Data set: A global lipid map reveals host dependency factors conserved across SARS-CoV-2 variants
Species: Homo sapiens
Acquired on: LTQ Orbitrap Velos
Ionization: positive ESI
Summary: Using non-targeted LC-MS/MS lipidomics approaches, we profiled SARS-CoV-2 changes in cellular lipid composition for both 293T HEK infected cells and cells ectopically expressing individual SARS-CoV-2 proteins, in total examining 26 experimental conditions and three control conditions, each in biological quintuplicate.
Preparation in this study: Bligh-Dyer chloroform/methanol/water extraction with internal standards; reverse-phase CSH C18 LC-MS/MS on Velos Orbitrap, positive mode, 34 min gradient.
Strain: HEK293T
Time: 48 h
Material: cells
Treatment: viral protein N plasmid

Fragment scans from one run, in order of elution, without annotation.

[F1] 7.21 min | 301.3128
'190.845' '32',
'258.274' '13',
'271.010' '100',
'285.136' '14'

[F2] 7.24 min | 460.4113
'107.946' '73',
'139.868' '82',
'159.113' '92',
'161.143' '78',
'195.787' '77',
'223.025' '86',
'227.281' '78',
'318.028' '70',
'321.041' '84',
'325.401' '73',
'382.078' '100',
'407.177' '94'

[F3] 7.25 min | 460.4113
'159.141' '3',
'197.168' '1',
'198.206' '2',
'316.213' '2',
'317.071' '1',
'323.379' '1',
'329.118' '2',
'341.322' '40',
'355.180' '2',
'380.404' '3',
'400.103' '2',
'402.308' '1',
'403.424' '1',
'411.464' '1',
'419.439' '1',
'432.220' '2',
'442.431' '19',
'443.361' '100'

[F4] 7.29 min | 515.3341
'184.037' '7',
'295.144' '100',
'454.880' '1',
'455.753' '2',
'457.197' '21',
'497.426' '24'

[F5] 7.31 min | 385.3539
'139.166' '6',
'179.208' '19',
'184.061' '7',
'218.184' '3',
'227.065' '17',
'247.213' '10',
'268.063' '4',
'272.319' '1',
'283.120' '3',
'290.303' '12',
'291.248' '20',
'293.149' '4',
'303.224' '29',
'314.203' '9',
'314.918' '16',
'327.296' '76',
'337.292' '9',
'339.415' '20',
'352.018' '6',
'367.339' '100'

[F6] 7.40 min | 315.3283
'268.264' '2',
'269.267' '22',
'270.270' '45',
'315.328' '100'

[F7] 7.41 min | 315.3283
'268.313' '13',
'269.286' '100',
'270.268' '27'

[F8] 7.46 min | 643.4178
'287.247' '6',
'299.342' '6',
'312.832' '6',
'335.282' '8',
'342.022' '7',
'343.385' '10',
'392.447' '5',
'413.334' '7',
'415.295' '5',
'433.267' '16',
'434.351' '11',
'458.386' '7',
'479.360' '8',
'480.167' '7',
'491.508' '5',
'555.453' '5',
'561.243' '21',
'575.165' '6',
'583.056' '8',
'585.360' '26',
'625.526' '100',
'626.521' '79'

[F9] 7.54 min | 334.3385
'91.022' '15',
'92.019' '8',
'241.284' '100',
'242.278' '3'

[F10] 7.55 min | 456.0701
'122.097' '1',
'136.022' '1',
'154.069' '2',
'179.995' '2',
'181.002' '2',
'182.010' '3',
'191.995' '3',
'207.005' '19',
'228.085' '1',
'255.096' '6',
'256.105' '1',
'272.057' '5',
'289.058' '2',
'289.083' '100',
'290.091' '5',
'312.994' '2'

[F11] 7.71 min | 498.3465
'104.090' '12',
'105.117' '5',
'106.088' '1',
'184.074' '41',
'185.081' '17',
'186.058' '7',
'478.486' '5',
'479.434' '71',
'480.411' '100'

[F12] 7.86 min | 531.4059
'104.107' '44',
'105.110' '11',
'167.980' '2',
'184.074' '100',
'185.077' '27',
'185.991' '1',
'186.078' '5',
'258.110' '2',
'347.337' '2',
'470.267' '1',
'512.393' '11',
'513.398' '2',
'531.406' '4'

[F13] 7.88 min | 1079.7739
'104.107' '65',
'146.982' '4',
'346.334' '2',
'491.301' '2',
'492.309' '100',
'493.312' '2',
'543.417' '1',
'551.382' '44'

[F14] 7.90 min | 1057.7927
'104.107' '58',
'125.000' '1',
'184.074' '83',
'184.103' '1',
'258.111' '3',
'346.334' '2',
'511.390' '15',
'528.394' '2',
'529.400' '100',
'530.404' '2',
'543.415' '1'

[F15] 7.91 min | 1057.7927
'511.428' '11',
'528.589' '4',
'529.635' '100',
'530.435' '1',
'543.423' '5',
'631.495' '1',
'632.508' '15'

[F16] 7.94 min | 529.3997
'124.964' '2',
'184.070' '100',
'185.065' '8',
'258.132' '2',
'512.442' '90'

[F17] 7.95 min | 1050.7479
'104.107' '73',
'125.001' '1',
'184.074' '100',
'185.107' '1',
'258.110' '3',
'339.291' '2',
'346.335' '2',
'504.345' '6',
'511.390' '8',
'522.356' '57',
'528.389' '2',
'529.400' '54',
'902.013' '1'

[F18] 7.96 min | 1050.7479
'504.425' '13',
'511.394' '18',
'522.415' '87',
'523.382' '3',
'528.420' '5',
'529.458' '100',
'536.508' '5',
'543.517' '7',
'624.922' '2',
'625.550' '23',
'631.962' '4',
'632.568' '18',
'991.641' '2',
'1032.778' '2'

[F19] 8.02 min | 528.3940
'184.043' '31',
'470.245' '2',
'497.211' '1',
'509.587' '4',
'510.418' '100',
'511.391' '17'

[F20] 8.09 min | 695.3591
'166.067' '5',
'184.110' '100',
'184.944' '11',
'339.272' '6',
'379.251' '7',
'399.000' '8',
'467.351' '5',
'507.506' '5',
'513.102' '5',
'516.320' '16',
'525.086' '5',
'531.448' '20',
'575.492' '15',
'593.456' '8',
'613.388' '32',
'622.488' '2',
'635.350' '25',
'636.594' '5',
'667.660' '4',
'676.450' '10',
'677.407' '25',
'678.522' '10'

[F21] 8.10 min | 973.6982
'346.287' '19',
'426.275' '1',
'469.230' '18',
'486.515' '8',
'487.311' '100',
'488.144' '3',
'912.552' '7'

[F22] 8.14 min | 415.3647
'95.112' '4',
'117.150' '6',
'162.080' '6',
'172.154' '8',
'223.213' '9',
'239.183' '4',
'253.106' '6',
'267.180' '11',
'269.284' '7',
'282.983' '4',
'325.252' '4',
'327.236' '13',
'328.339' '11',
'354.345' '8',
'356.411' '8',
'357.418' '100',
'358.096' '4',
'359.345' '6',
'369.330' '4',
'385.438' '15',
'397.274' '74',
'398.357' '96'

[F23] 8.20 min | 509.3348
'184.031' '2',
'386.399' '2',
'447.426' '4',
'448.283' '94',
'448.977' '3',
'453.324' '1',
'465.492' '4',
'466.304' '100',
'491.258' '17'

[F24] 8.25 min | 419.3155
'123.005' '13',
'127.158' '35',
'149.119' '35',
'163.144' '22',
'177.174' '14',
'179.223' '21',
'218.966' '26',
'247.251' '16',
'265.334' '31',
'275.163' '58',
'281.231' '100',
'299.372' '30',
'341.932' '16',
'345.267' '15',
'358.752' '50',
'361.401' '17',
'373.392' '12',
'374.358' '29',
'388.399' '23',
'389.408' '26',
'400.455' '48',
'411.103' '44'

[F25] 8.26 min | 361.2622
'91.055' '1',
'115.087' '96',
'116.053' '2',
'151.064' '2',
'237.128' '6',
'238.131' '16',
'268.264' '2',
'268.301' '2',
'315.175' '11',
'316.178' '100'

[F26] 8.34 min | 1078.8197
'231.100' '39',
'289.030' '67',
'347.094' '36',
'349.309' '19',
'405.299' '25',
'407.233' '19',
'425.368' '17',
'541.453' '54',
'547.470' '36',
'606.473' '23',
'655.588' '18',
'657.589' '18',
'694.484' '30',
'697.425' '21',
'961.797' '27',
'974.227' '77',
'982.647' '18',
'994.313' '77',
'1018.861' '17',
'1020.982' '17',
'1061.006' '100',
'1061.775' '76'

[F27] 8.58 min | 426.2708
'105.044' '15',
'106.042' '11',
'225.149' '17',
'226.115' '37',
'227.116' '21',
'301.182' '18',
'302.173' '84',
'303.174' '100',
'304.054' '1',
'329.241' '1',
'330.251' '5',
'331.212' '14',
'366.383' '1',
'367.393' '2',
'409.389' '2'

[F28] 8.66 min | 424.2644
'105.064' '12',
'147.076' '1',
'225.134' '36',
'301.158' '100',
'329.211' '8'

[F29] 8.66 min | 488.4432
'159.142' '6',
'177.092' '3',
'279.279' '4',
'289.182' '3',
'308.306' '3',
'345.126' '10',
'346.387' '5',
'347.390' '36',
'368.658' '17',
'369.308' '88',
'387.338' '4',
'397.418' '3',
'400.986' '4',
'427.376' '14',
'428.419' '6',
'430.419' '6',
'443.846' '5',
'445.219' '7',
'456.288' '4',
'470.316' '100',
'471.369' '46',
'480.191' '3'

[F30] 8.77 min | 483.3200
'104.107' '8',
'125.128' '12',
'171.141' '29',
'227.193' '31',
'316.352' '5',
'353.272' '7',
'371.376' '6',
'387.387' '5',
'388.178' '5',
'396.292' '5',
'398.365' '7',
'401.295' '16',
'410.011' '12',
'422.483' '12',
'423.299' '6',
'426.512' '5',
'427.289' '9',
'440.498' '5',
'441.433' '6',
'451.483' '7',
'465.465' '31',
'466.506' '100'
